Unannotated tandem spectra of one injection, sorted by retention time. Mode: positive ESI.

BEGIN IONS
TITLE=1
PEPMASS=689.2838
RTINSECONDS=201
689.286 999
344.175 653
343.168 291
464.214 142
686.328 89
565.198 85
469.256 84
591.300 84
345.133 79
687.269 78
END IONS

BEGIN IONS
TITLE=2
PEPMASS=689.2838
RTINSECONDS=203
689.284 999
344.177 812
343.163 500
591.318 288
345.179 233
285.155 213
469.257 203
464.230 154
565.298 154
271.141 140
END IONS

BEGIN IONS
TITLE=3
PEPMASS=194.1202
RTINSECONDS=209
194.118 999
164.983 220
135.041 189
170.977 189
151.948 185
143.023 149
172.991 149
183.092 149
184.129 149
188.957 140
END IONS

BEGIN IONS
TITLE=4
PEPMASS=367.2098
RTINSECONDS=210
367.208 999
350.214 215
351.223 199
285.180 185
109.103 157
209.097 154
365.186 154
365.134 148
215.156 143
349.194 143
END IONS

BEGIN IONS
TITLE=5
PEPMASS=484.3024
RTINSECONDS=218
484.304 999
482.291 195
482.141 162
482.225 132
140.068 119
438.297 112
481.286 107
261.159 104
269.191 101
288.182 97
END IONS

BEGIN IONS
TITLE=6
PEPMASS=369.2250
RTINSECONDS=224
369.223 999
367.208 848
353.251 146
367.083 144
367.169 134
259.088 97
266.164 97
84.088 95
331.200 95
335.219 95
END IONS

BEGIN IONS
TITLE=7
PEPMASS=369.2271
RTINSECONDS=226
369.225 999
367.213 797
349.133 196
326.101 183
331.201 173
137.095 170
329.787 166
136.088 157
359.224 147
313.218 137
END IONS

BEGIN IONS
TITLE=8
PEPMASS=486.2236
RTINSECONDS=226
484.306 999
349.142 819
486.227 418
182.083 330
138.092 316
168.065 300
345.145 279
483.236 171
466.286 166
350.139 161
END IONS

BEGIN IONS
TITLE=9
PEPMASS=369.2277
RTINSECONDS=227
367.209 999
369.222 497
367.173 270
245.154 152
195.113 150
161.095 132
349.197 115
367.281 110
293.119 105
119.087 97
END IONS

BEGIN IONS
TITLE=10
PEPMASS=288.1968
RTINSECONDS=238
288.198 999
188.146 608
101.059 342
184.073 224
269.221 171
185.087 151
84.079 139
157.107 139
181.979 139
176.117 135
END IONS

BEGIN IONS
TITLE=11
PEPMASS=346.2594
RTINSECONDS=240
346.259 999
303.135 464
324.155 194
344.226 184
243.155 181
185.102 174
186.135 174
173.120 167
223.068 164
97.067 153
END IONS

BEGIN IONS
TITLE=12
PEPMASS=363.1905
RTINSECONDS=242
238.107 999
319.175 155
239.107 150
79.051 142
164.071 133
211.106 127
301.156 116
347.144 112
271.137 105
324.145 99
END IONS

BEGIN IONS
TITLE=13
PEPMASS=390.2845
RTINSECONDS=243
390.288 999
104.070 696
276.178 215
204.161 169
232.102 152
205.165 144
388.250 122
247.094 102
371.260 100
157.100 99
END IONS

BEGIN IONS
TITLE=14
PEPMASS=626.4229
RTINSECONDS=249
216.138 999
623.306 692
185.128 596
513.340 561
214.128 473
319.168 464
624.434 447
462.879 403
608.419 386
282.127 377
END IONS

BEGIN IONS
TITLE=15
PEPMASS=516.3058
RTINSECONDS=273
142.026 999
462.270 557
480.283 240
337.253 228
463.270 166
513.319 164
498.287 152
126.022 150
516.310 128
514.310 111
END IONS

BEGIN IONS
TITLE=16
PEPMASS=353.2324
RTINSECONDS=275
351.217 999
319.175 712
86.096 574
133.063 574
250.144 446
149.135 425
196.053 425
199.148 414
121.032 404
318.162 393
END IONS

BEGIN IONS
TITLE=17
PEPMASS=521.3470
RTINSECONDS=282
159.115 999
503.333 986
485.329 964
437.306 943
467.309 917
521.340 917
455.319 878
483.317 696
421.312 623
473.325 619
END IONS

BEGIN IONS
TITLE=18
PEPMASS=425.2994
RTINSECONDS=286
425.300 999
351.230 340
84.081 328
423.214 312
369.259 292
296.221 237
423.260 229
159.120 209
243.136 197
405.280 197
END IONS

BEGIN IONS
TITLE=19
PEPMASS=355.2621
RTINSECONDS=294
355.258 999
353.230 488
201.127 191
199.151 168
145.101 149
107.084 126
226.169 123
243.110 123
154.190 116
185.140 113
END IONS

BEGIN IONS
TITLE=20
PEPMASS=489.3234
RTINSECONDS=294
489.329 999
487.329 701
487.272 686
471.309 606
473.324 567
469.288 532
487.231 512
453.300 492
189.161 482
193.157 482
END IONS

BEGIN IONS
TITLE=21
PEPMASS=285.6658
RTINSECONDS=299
272.158 999
242.138 972
260.151 859
224.127 781
215.124 616
251.142 482
233.132 407
263.151 250
269.107 201
265.157 199
END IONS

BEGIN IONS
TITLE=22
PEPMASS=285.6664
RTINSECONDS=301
224.127 999
242.137 869
233.129 744
260.148 557
215.121 540
272.156 460
251.140 459
263.151 344
81.069 226
283.168 225
END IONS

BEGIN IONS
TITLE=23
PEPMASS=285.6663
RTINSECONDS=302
224.126 999
260.147 496
242.135 451
233.133 346
215.123 342
251.142 335
272.156 278
263.156 265
274.157 256
283.166 248
END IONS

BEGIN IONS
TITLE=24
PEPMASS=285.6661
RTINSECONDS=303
224.127 999
233.132 594
251.144 585
260.148 495
242.136 453
272.157 438
215.125 316
274.160 272
283.164 190
254.148 170
END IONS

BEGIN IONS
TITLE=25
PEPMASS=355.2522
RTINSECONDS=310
355.250 999
353.229 318
321.179 92
253.158 74
143.087 63
330.181 55
271.163 53
297.177 51
157.103 48
291.206 48
END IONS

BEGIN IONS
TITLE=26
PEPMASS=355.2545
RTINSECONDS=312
353.242 999
335.236 591
321.170 438
246.162 365
271.146 357
245.160 328
297.187 306
183.116 292
304.701 292
153.088 284
END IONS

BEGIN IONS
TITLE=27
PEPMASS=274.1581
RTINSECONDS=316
224.125 999
272.156 786
233.133 744
256.169 542
255.160 425
254.115 372
200.107 361
131.975 351
180.111 340
232.127 340
END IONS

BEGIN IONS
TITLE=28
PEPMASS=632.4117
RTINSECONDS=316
632.411 999
355.263 264
447.244 247
429.230 223
373.267 140
185.137 120
119.085 116
411.250 114
141.095 107
195.142 105
END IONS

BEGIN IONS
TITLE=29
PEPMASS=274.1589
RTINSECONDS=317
274.157 999
263.148 772
272.160 742
195.138 692
262.141 623
255.163 564
199.069 485
113.963 435
251.144 435
159.121 356
END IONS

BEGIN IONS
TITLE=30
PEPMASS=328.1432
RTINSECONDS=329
328.144 999
310.166 451
238.114 399
303.159 346
268.119 342
83.050 266
299.137 238
302.671 230
107.085 222
281.085 218
END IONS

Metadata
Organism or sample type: Mus musculus
MS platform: maXis
Preparation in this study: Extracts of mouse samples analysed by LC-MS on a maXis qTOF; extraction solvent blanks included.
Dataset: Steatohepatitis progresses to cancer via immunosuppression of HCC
